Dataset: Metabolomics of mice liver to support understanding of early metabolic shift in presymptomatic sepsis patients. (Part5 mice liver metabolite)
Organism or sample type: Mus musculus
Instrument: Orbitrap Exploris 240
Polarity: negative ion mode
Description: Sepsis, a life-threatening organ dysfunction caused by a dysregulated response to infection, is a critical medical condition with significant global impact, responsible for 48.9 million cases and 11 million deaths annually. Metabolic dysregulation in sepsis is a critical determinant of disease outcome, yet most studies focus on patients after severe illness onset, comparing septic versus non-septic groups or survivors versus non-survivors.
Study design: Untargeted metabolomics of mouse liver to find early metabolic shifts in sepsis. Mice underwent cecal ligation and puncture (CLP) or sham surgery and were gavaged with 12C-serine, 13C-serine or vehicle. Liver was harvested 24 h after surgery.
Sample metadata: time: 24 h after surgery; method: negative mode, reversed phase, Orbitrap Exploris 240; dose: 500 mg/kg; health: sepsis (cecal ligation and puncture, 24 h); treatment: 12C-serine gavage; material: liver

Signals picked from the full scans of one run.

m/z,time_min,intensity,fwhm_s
162.839,0.92,1.4e5,6
187.861,0.92,5.1e4,6
255.822,0.92,4.8e4,37
183.848,0.92,4.2e4,6
164.836,0.93,5.1e4,6
265.851,0.93,4.6e4,44
212.882,0.93,3.7e4,6
123.902,0.95,1.7e5,9
145.941,0.95,4.5e4,6
199.805,0.95,3.5e4,25
219.845,0.97,1.7e5,45
221.842,0.97,1.1e5,43
141.868,0.97,3.2e4,32
267.848,0.97,3.2e4,48
466.817,0.99,6.3e4,6
159.860,0.99,3.7e4,8
437.814,0.99,3.6e4,6
248.904,1.00,1.0e5,40
342.824,1.00,5.1e4,5
161.926,1.00,4.4e4,57
332.797,1.00,4.1e4,3
291.884,1.00,4.1e4,3
421.840,1.00,3.4e4,3
310.857,1.00,3.4e4,3
179.936,1.01,2.1e5,55
101.941,1.01,2.1e5,12
548.852,1.01,1.8e5,3
564.829,1.01,1.8e5,3
233.931,1.01,1.7e5,59
129.936,1.01,1.5e5,8
306.869,1.01,1.5e5,3
450.844,1.01,1.3e5,3
144.904,1.01,1.1e5,3
365.884,1.01,9.2e4,4
220.909,1.01,9.1e4,30
308.907,1.01,7.1e4,3
328.880,1.01,7.0e4,2
205.936,1.01,6.9e4,25
154.933,1.01,6.9e4,3
276.876,1.01,6.7e4,3
305.872,1.01,6.1e4,3
580.802,1.01,6.1e4,3
100.914,1.01,5.9e4,3
317.887,1.01,5.7e4,3
110.943,1.01,5.4e4,3
328.894,1.01,5.4e4,3
102.989,1.01,5.4e4,2
150.954,1.01,5.1e4,3
278.875,1.01,4.9e4,3
102.911,1.01,4.8e4,3
289.949,1.01,4.2e4,3
276.896,1.01,3.5e4,3
148.900,1.01,3.5e4,3
302.874,1.02,2.0e5,3
180.862,1.02,1.2e5,3
294.880,1.02,1.0e5,4
178.865,1.02,9.1e4,3
275.906,1.02,6.7e4,3
138.869,1.02,6.6e4,3
306.907,1.02,6.4e4,4
188.894,1.02,5.9e4,3
117.936,1.02,5.5e4,59
182.860,1.02,5.4e4,3
190.891,1.02,5.2e4,3
296.877,1.02,5.0e4,3
305.909,1.02,4.9e4,4
159.878,1.02,4.4e4,3
201.871,1.02,3.7e4,3
112.940,1.02,3.6e4,3
405.864,1.02,3.5e4,3
336.822,1.02,3.5e4,3
184.857,1.02,3.2e4,5
134.875,1.03,2.1e5,3
172.830,1.03,2.0e5,3
140.868,1.03,4.9e4,3
138.871,1.03,4.6e4,3
295.882,1.03,3.9e4,19
205.840,1.04,1.8e5,2
207.837,1.04,1.8e5,2
145.941,1.04,4.8e4,7
226.966,1.06,1.3e5,3
242.944,1.07,5.5e4,4
258.916,1.08,1.4e5,3
145.098,1.08,1.3e5,3
196.894,1.08,8.8e4,3
344.854,1.08,5.0e4,4
176.936,1.09,1.1e5,3
289.033,1.10,9.9e4,4
258.039,1.10,8.5e4,3
165.837,1.12,1.2e5,5
164.927,1.12,5.1e4,3
202.802,1.13,1.7e5,3
218.817,1.13,1.7e5,3
201.071,1.13,1.5e5,4
220.814,1.13,1.5e5,3
177.845,1.13,1.2e5,3
79.958,1.13,1.2e5,3
203.844,1.13,1.1e5,3
211.831,1.13,1.1e5,3
74.025,1.13,1.1e5,3
199.937,1.13,7.3e4,3
203.074,1.13,5.6e4,5
269.938,1.14,1.6e5,3
307.074,1.14,1.1e5,2
223.932,1.14,9.9e4,3
179.842,1.14,9.8e4,5
138.860,1.14,9.0e4,7
203.087,1.14,8.7e4,4
217.866,1.15,1.9e5,7
214.049,1.15,1.4e5,3
259.816,1.15,1.3e5,6
87.009,1.15,1.1e5,5
209.030,1.15,7.4e4,4
103.004,1.15,6.7e4,5
186.934,1.16,1.9e5,6
141.936,1.16,1.8e5,5
177.913,1.16,1.3e5,3
310.941,1.16,1.2e5,3
221.903,1.16,1.2e5,4
142.944,1.16,1.1e5,5
88.040,1.16,6.2e4,3
205.035,1.16,6.2e4,3
249.880,1.16,6.0e4,2
203.937,1.16,4.7e4,5
176.942,1.16,4.4e4,3
212.905,1.17,1.6e5,3
233.971,1.17,9.9e4,3
248.882,1.17,9.1e4,3
161.057,1.17,6.8e4,3
172.868,1.17,5.4e4,3
168.836,1.18,2.2e5,7
127.051,1.18,2.2e5,2
558.065,1.18,2.0e5,5
172.830,1.18,1.9e5,7
183.848,1.18,1.9e5,4
283.939,1.18,1.4e5,3
141.868,1.18,1.3e5,3
319.916,1.18,1.3e5,3
272.932,1.18,1.2e5,3
185.845,1.18,1.2e5,4
143.865,1.18,9.4e4,2
299.919,1.18,8.6e4,6
126.881,1.18,7.6e4,4
248.922,1.18,7.0e4,3
244.987,1.18,6.9e4,3
238.858,1.18,3.7e4,3
311.843,1.18,3.7e4,6
243.924,1.19,2.1e5,2
175.072,1.19,1.3e5,3
74.025,1.19,1.2e5,3
174.829,1.19,8.3e4,7
576.075,1.19,5.0e4,3
339.838,1.20,1.8e5,7
173.104,1.20,1.5e5,2
258.979,1.20,4.1e4,3
176.826,1.20,3.3e4,6
129.019,1.21,1.9e5,9
75.009,1.21,1.3e5,3
286.974,1.21,1.2e5,2
219.062,1.21,8.3e4,3
264.041,1.21,7.4e4,3
189.052,1.21,7.0e4,2
302.101,1.21,6.9e4,3
237.939,1.21,6.5e4,3
163.025,1.21,5.6e4,4
272.908,1.21,5.5e4,3
85.030,1.21,3.5e4,3
101.024,1.22,2.2e5,3
113.024,1.22,2.2e5,3
161.046,1.22,1.9e5,5
245.971,1.22,1.7e5,3
102.056,1.22,1.7e5,3
319.984,1.22,1.7e5,3
300.040,1.22,1.3e5,3
143.035,1.22,1.2e5,3
347.018,1.22,1.1e5,3
205.053,1.22,9.1e4,3
242.052,1.22,8.0e4,3
379.021,1.22,6.3e4,3
370.026,1.22,4.5e4,2
131.035,1.22,4.5e4,3
94.981,1.24,1.5e5,2
306.969,1.24,1.5e5,3
228.799,1.24,1.3e5,3
270.911,1.24,8.5e4,3
135.030,1.24,5.7e4,3
217.048,1.24,4.3e4,2
316.017,1.24,3.2e4,2
316.739,1.25,1.0e5,3
232.094,1.25,9.7e4,4
253.929,1.25,8.3e4,3
323.979,1.25,8.3e4,5
337.903,1.25,7.1e4,3
318.737,1.25,4.3e4,3
289.906,1.25,4.2e4,4
313.950,1.26,2.0e5,5
151.061,1.26,1.2e5,3
326.927,1.26,8.3e4,5
241.946,1.26,7.5e4,3
139.985,1.26,5.6e4,3
